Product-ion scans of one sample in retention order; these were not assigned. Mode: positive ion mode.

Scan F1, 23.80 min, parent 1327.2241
1010.5063 44
1103.0505 104
1106.2327 62
1106.9521 79
1112.9468 44
1114.3719 51
1134.1655 81
1184.8062 59
1189.0776 339
1190.4185 218
1191.0875 381
1193.9456 113
1203.2750 45
1205.1243 143
1206.0428 47
1207.1051 114
1210.7711 49
1220.2625 99
1221.1262 373
1239.6615 107
1243.4054 183
1267.9744 60
1269.8293 111
1270.5659 51
1271.5054 50
1276.2394 66
1277.1448 258
1278.0323 92
1279.1161 999
1290.2697 47
1292.4675 125
1293.0881 199
1294.5463 124
1295.1522 545
1310.3541 129
1311.2788 180

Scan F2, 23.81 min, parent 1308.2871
541.6564 68
793.4907 57
818.2241 53
904.4982 90
918.0022 79
1011.8652 50
1058.3845 148
1065.8196 103
1085.0703 94
1085.9889 242
1096.0566 52
1111.4812 50
1120.0602 149
1130.2791 80
1132.0541 214
1138.3141 56
1145.9990 465
1147.0623 53
1162.6536 54
1189.9335 106
1192.9674 55
1194.8032 62
1218.7894 207
1219.9465 999
1221.0048 160
1222.8834 135
1223.6945 96
1248.7651 180
1249.8589 243
1250.9504 76
1251.7452 78
1274.5569 125
1289.1788 108
1290.1693 77
1300.0333 115
1301.1398 70

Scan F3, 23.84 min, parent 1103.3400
96.0442 43
108.0227 43
141.0937 48
163.0606 62
237.0793 999
238.0795 351
239.0754 183
254.9536 44
273.0842 45
282.0459 52
285.2877 46
322.1518 49
355.7900 48
403.9800 41
889.8291 40

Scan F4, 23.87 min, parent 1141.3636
765.3317 233
797.3426 122
812.0474 417
893.5580 206
1025.4606 355
1053.3978 999
1055.4062 754
1081.6014 385
1099.6901 446
1123.6312 583

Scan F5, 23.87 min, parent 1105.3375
237.1165 32
1054.1949 33
1055.4142 186
1056.3018 988
1105.3419 999

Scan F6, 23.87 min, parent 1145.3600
863.2087 247
889.5011 449
966.4771 588
1059.8135 733
1060.7214 867
1087.0138 999
1087.8793 983
1090.8149 832
1095.8862 718

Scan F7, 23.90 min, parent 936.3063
207.0375 61
221.1109 20
237.0212 999
266.9185 21
280.9857 33
311.0507 146
340.9552 45
354.9965 91
371.0499 102
385.0261 59
429.0232 50
445.0322 70
459.1340 69
519.0450 28
533.0142 39
607.1085 73
681.1158 58
755.0450 34
829.1136 23
904.1872 22

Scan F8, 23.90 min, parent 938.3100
163.0608 26
207.0688 25
221.0845 36
223.0645 36
237.0796 999
238.0803 223
239.0764 204
311.0982 40

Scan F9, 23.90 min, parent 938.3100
207.0181 61
221.1615 22
223.1093 26
237.0606 999
238.0679 228
239.0282 204
281.1290 33
311.0669 89
312.1090 48
313.0661 58
341.0845 27
355.0587 61
356.1762 44
357.0758 48
371.1620 70
372.1276 40
373.0792 35
385.0317 34
429.0941 35
430.1595 22
431.0428 28
445.1130 36
446.1627 28
447.2204 32
459.1627 38
461.0837 30
505.1594 22
533.2949 28
535.1671 51
607.3662 31
608.2289 23
609.2815 57
683.2219 38
757.2623 33

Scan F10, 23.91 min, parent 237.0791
56.9227 32
109.0561 8
118.9893 23
135.9904 23
143.0563 23
153.2008 13
158.9022 13
171.2030 58
207.1757 69
209.1708 31
219.1096 152
223.2529 97
225.2498 32
237.0780 999

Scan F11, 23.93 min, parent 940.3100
149.0451 23
163.0606 32
207.0676 41
221.0849 34
223.0648 35
225.0551 22
237.0797 999
238.0804 442
239.0764 487
240.0772 98
241.0746 26
311.0983 36
312.0990 23
313.0955 38

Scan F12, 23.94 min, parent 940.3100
207.0226 98
209.0785 56
237.0161 999
238.0195 497
238.9926 745
240.0637 112
241.0573 70
311.1213 142
312.0911 54
313.0468 102
355.0446 53
355.9244 44
357.0149 120
358.1519 32
371.0912 65
372.0028 47
373.0535 125
374.0866 68
384.9686 32
387.1569 84
431.0491 79
447.1760 76
448.0986 36
449.1165 32
461.1458 62
462.0938 44
535.0837 43
537.1202 32
609.2122 56
610.1797 34
611.1982 41
682.8951 60
684.1032 32
685.1226 54
759.0519 35
833.2119 51

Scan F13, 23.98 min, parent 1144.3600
799.4215 247
827.7335 189
892.5845 228
924.3632 215
980.6707 142
982.0842 80
1056.9208 44
1059.9180 216
1083.8925 80
1088.4152 149
1093.9995 999
1101.9114 397
1102.5243 169

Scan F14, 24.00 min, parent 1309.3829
281.1118 71
325.2573 68
326.3192 47
328.9275 30
341.1562 105
342.0819 53
355.1045 323
356.2379 101
357.0681 144
360.1217 42
429.1535 399
430.0596 177
431.1620 46
503.1359 264
504.1579 77
505.1642 47
519.3018 46
577.1550 48
579.1697 169
723.2327 31
755.3119 30
800.4619 33
939.0500 41
980.7310 29
1053.3538 71
1147.0771 69
1174.7087 33
1187.6074 34
1221.9807 66
1244.4106 86
1245.3540 107
1250.3181 31
1259.2865 120
1260.4008 480
1261.3302 999
1275.2609 454

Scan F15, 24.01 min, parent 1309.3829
280.9687 150
325.0958 27
339.7607 27
341.0860 92
341.9688 71
355.0881 437
356.0022 238
371.1133 141
378.8290 32
429.1628 345
430.0786 125
445.9572 56
503.1066 257
504.1317 134
520.3504 37
532.6863 29
577.0081 77
578.2167 48
743.1104 37
913.6091 53
947.0236 54
1101.2178 37
1114.1964 36
1132.8868 36
1174.8904 43
1177.5833 26
1218.9525 29
1244.1757 152
1249.2042 50
1257.6691 26
1258.2904 57
1259.5388 765
1260.3312 999
1274.0492 296
1274.6544 126
1275.8961 27

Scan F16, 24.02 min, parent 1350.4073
295.3360 79
430.0023 334
630.5710 307
718.5698 348
873.7313 273
955.9799 97
1060.7910 333
1131.1050 295
1157.9871 67
1159.1991 75
1189.6644 253
1235.3535 625
1247.1427 779
1263.3711 999
1287.7820 239
1291.1718 466
1292.9635 270
1298.0686 144
1312.9315 280
1314.1919 283
1315.5067 82
1322.9421 210
1335.2406 774

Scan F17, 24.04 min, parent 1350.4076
483.2203 84
978.9288 458
1064.5782 250
1098.9729 225
1191.9286 229
1210.6390 296
1265.3960 155
1266.0868 262
1289.9839 300
1292.3999 999
1301.6744 222
1302.8933 392
1304.0596 465
1313.8994 175
1331.1360 308
1333.8823 598

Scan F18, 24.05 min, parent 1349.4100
781.2025 180
811.4370 165
887.7653 367
960.3693 274
979.0262 159
1114.6566 136
1131.4243 201
1164.1952 139
1168.1854 446
1204.1951 280
1217.0394 180
1233.1290 262
1261.0579 317
1270.6506 678
1280.8673 72
1289.2114 999
1291.9038 249
1297.9113 492
1312.8716 186
1314.2075 267
1315.1307 143
1329.7123 215
1330.9164 226
1332.1980 671
1333.4692 136

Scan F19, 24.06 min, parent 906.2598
147.0659 193
149.0452 380
167.0558 30
207.0328 168
209.0121 27
221.0848 756
223.0637 21
225.0434 304
239.0954 165
266.9995 175
281.0516 594
285.0100 215
295.1036 48
299.0623 257
324.9865 30
326.9666 76
341.0185 929
344.9772 56
355.0708 999
359.0291 462
400.9856 205
415.0375 207
418.9960 48
429.0893 325
475.0044 56
489.0568 27

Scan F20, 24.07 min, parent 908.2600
147.0659 280
149.0451 601
207.0328 233
221.0847 999
222.0851 216
223.0807 178
225.0433 424
239.0954 210
266.9992 220
281.0515 671
282.0518 230
283.0485 200
285.0100 233
286.0100 98
299.0622 302
300.0634 100
301.0598 81
326.9647 81
341.0183 900
342.0185 388
343.0162 466
355.0706 935
356.0714 438
357.0683 506
359.0290 447
360.0296 212
361.0266 243
400.9858 159
401.9851 93
402.9842 132
415.0375 145
416.0381 92
417.0368 126
429.0891 221
430.0909 148
431.0880 215

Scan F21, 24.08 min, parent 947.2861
347.1917 282
371.3587 100
605.2601 134
760.5699 117
829.4958 467
843.2618 363
862.6599 116
887.6907 344
889.5477 926
891.6259 610
897.9126 207
903.2728 151
905.6977 999
911.5764 126
912.4816 147
925.7433 85
929.7310 434
933.5825 153

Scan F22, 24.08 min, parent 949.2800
429.1327 306
551.6850 99
590.3207 614
607.6036 477
664.3564 482
770.5804 362
771.2473 198
837.7826 389
863.7145 310
864.8400 759
890.6471 250
912.8934 247
913.6891 829
919.8318 152
923.2835 267
924.7306 121
928.0424 104
930.9080 674
932.1179 405
932.9632 999
935.2095 138
944.8377 321

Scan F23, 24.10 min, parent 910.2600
147.0661 314
149.0452 707
151.0424 215
207.0327 229
221.0848 999
222.0856 396
223.0813 540
225.0430 414
226.0432 157
227.0400 192
239.0953 194
266.9998 188
268.9968 177
281.0522 495
282.0523 359
283.0484 470
284.0498 161
285.0098 237
287.0064 208
299.0619 252
301.0598 195
341.0187 637
342.0187 498
343.0163 877
344.0171 301
345.0151 157
355.0709 672
356.0716 524
357.0683 947
358.0689 357
359.0316 373
360.0299 246
361.0271 482
402.9820 178
417.0356 207
431.0876 293

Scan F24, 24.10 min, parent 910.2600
221.0456 22
222.1214 26
250.9919 29
267.0249 45
268.0178 32
269.0541 54
281.0837 106
281.9823 43
283.0916 100
285.0560 25
297.1845 24
326.1055 21
341.1199 126
342.0123 117
342.9891 240
344.0005 80
345.0903 60
355.0484 369
356.0689 323
357.1353 550
358.0673 196
359.0768 157
361.0319 28
429.0223 442
430.0840 563
431.0801 999
432.0557 533
433.0278 397
504.1545 36
505.1423 73
506.1259 38
507.1714 52
581.1306 40
655.1968 23
892.1844 32
893.2408 126

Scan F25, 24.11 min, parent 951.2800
311.3749 215
341.1419 116
356.1801 200
400.7247 89
505.4270 111
507.3508 213
541.9138 185
573.3083 99
642.2640 138
653.2456 169
669.0870 115
671.3281 218
691.5702 96
757.5126 226
763.5065 198
837.6638 127
847.2423 136
866.7783 999
877.7067 75
892.8564 204
895.6586 190
898.5040 108
900.5906 115
911.2432 62
914.7108 403
915.8079 255
919.0106 290
921.7880 240
923.8165 290
929.6866 273
930.5036 197
933.8067 830
936.9645 78

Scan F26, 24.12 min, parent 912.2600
223.1541 30
267.0314 37
268.0205 30
268.9592 65
270.9911 29
281.0968 59
282.0577 71
283.0623 105
284.0382 62
285.0622 62
341.0100 85
342.0160 82
343.0392 250
344.0081 146
345.0001 125
355.0703 216
356.0559 240
357.0707 580
358.0984 334
359.0864 334
360.0866 92
361.0407 78
361.9985 28
429.1172 235
430.1374 380
431.0919 999
432.1022 878
433.1013 870
434.0724 332
435.0845 136
505.1320 63
506.1297 56
507.1012 57
508.1419 37
894.2425 66
895.1677 165

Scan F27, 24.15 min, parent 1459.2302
1146.8292 28
1159.4714 26
1161.0112 49
1234.0416 21
1235.1158 104
1247.2394 37
1248.2257 42
1249.0597 199
1263.1249 60
1322.9250 287
1323.6138 31
1335.3892 43
1336.9674 999
1352.5952 122
1353.2543 187
1410.5327 71
1411.1801 210
1424.5183 56
1425.2383 148
1426.5485 56
1427.2635 71
1443.0853 37

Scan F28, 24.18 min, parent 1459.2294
1145.9575 41
1159.0044 27
1159.9392 69
1173.9545 31
1232.9434 39
1233.9596 170
1247.0671 65
1247.9611 264
1262.1119 65
1320.9366 81
1322.0259 479
1335.1602 237
1336.0182 999
1351.1840 80
1352.0319 282
1409.0972 105
1410.0090 502
1422.9508 23
1424.1730 118
1425.3824 65
1426.0454 113
1441.5533 21
1442.1592 54

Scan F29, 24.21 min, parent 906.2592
147.0659 191
149.0451 395
167.0559 32
207.0326 167
209.0126 25
221.0848 779
225.0435 267
239.0948 170
266.9997 194
281.0516 616
285.0103 189
295.1041 46
299.0621 279
324.9871 32
326.9663 56
341.0183 940
344.9791 65
355.0706 999
359.0293 496
400.9855 217
415.0375 195
418.9987 46
429.0894 322
475.0031 40
489.0582 38

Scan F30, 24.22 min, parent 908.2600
147.0659 293
149.0450 521
207.0328 231
221.0848 999
222.0853 186
223.0822 159
225.0430 363
226.0450 98
239.0956 195
266.9990 220
268.9986 92
281.0516 594
282.0515 181
283.0480 190
285.0100 219
286.0107 75
299.0625 361
300.0616 106
301.0589 87
341.0183 819
342.0191 382
343.0162 420
355.0710 918
356.0710 384
357.0685 484
359.0289 387
360.0279 219
361.0275 223
400.9853 145
401.9853 70
402.9814 113
415.0353 107
417.0328 115
429.0898 267
430.0936 113
431.0877 220

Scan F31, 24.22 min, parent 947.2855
301.1883 491
421.4807 333
503.2673 305
636.7845 640
638.7861 694
663.5446 330
708.6101 637
742.8312 569
752.4768 123
793.4424 170
858.8688 211
865.5609 352
884.5860 343
888.6342 282
890.8735 204
903.8746 336
911.9518 415
912.9796 160
921.1988 106
928.9825 439
929.9397 999
930.8755 573
935.0376 173

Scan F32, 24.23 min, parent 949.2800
267.0071 32
530.3245 141
650.5358 327
657.5394 411
721.5098 79
778.8557 269
852.5288 167
858.8393 69
889.7115 223
890.7852 999
891.5480 469
893.5829 193
898.8463 78
905.3522 154
911.8672 363
912.6971 83
913.7949 192
915.8207 138
918.9755 159
921.3201 197
931.8467 41
934.7257 210
938.9407 63

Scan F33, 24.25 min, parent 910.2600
207.2175 23
251.0115 26
267.0342 64
268.0890 33
269.0676 38
269.9709 35
281.1457 88
282.1485 34
283.0873 70
285.0430 24
299.1108 31
341.0589 156
342.1052 56
343.0189 167
344.0157 77
345.1328 66
355.1647 296
356.1717 284
357.0662 366
358.0899 180
359.0965 115
360.2649 22
361.0601 22
372.2116 21
429.0663 480
430.0851 487
431.1061 999
432.0256 468
433.0732 368
505.3480 69
506.1342 50
507.1251 28
578.2606 20
881.7184 40
892.3120 42
893.1932 177

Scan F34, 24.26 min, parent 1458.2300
1085.0540 20
1145.0266 29
1159.0653 101
1173.1045 51
1232.4999 23
1233.1605 157
1246.4238 30
1247.0819 248
1261.1270 123
1321.0490 546
1333.7917 34
1335.0724 999
1350.5264 55
1351.1578 217
1408.0516 40
1409.0715 517
1422.9846 143
1425.0437 121
1441.0353 119

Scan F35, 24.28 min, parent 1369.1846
1160.8710 32
1175.0624 22
1248.9208 258
1335.6661 45
1336.9575 999
1352.3843 38
1353.1246 117

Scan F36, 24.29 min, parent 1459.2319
1147.9058 27
1160.9829 32
1161.9906 71
1176.1877 26
1235.1532 63
1236.0117 116
1248.1266 35
1249.1393 69
1250.0272 223
1262.9678 24
1264.1194 71
1323.2666 113
1324.0317 416
1336.2516 40
1337.8956 999
1352.9071 51
1354.0179 254
1411.3092 86
1412.0927 407
1424.8206 23
1426.0035 178
1427.9169 150
1443.2803 31
1444.1455 81

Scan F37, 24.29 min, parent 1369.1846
1160.0747 23
1174.0841 29
1247.2267 32
1248.1190 225
1336.0287 999
1336.7853 31
1352.0607 140

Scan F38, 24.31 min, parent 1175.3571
96.9477 23
147.0700 32
158.0633 28
162.1274 29
163.0597 45
192.9322 33
207.0687 56
223.0633 74
224.0627 29
237.0795 999
238.0803 210
239.0761 126
239.1977 27
274.9463 23
281.0505 46
311.0990 61
334.1444 28
451.6726 27
669.1920 25
790.6916 30
809.1280 27
859.5637 31
1053.3315 29

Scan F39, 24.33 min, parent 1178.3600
93.1134 43
133.0313 54
136.0154 56
137.0290 48
173.9337 55
237.0799 999
238.0805 338
239.0763 362
253.7911 51
326.8345 44
340.0984 61
343.9572 54
387.2164 51
418.4239 63
446.7906 50
448.0529 50
514.5525 48
557.6689 53
589.2952 52

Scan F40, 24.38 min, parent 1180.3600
908.2757 11
1129.5667 27
1130.5256 112
1131.3186 530
1180.3451 999

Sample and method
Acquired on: LTQ Velos ETD
Sample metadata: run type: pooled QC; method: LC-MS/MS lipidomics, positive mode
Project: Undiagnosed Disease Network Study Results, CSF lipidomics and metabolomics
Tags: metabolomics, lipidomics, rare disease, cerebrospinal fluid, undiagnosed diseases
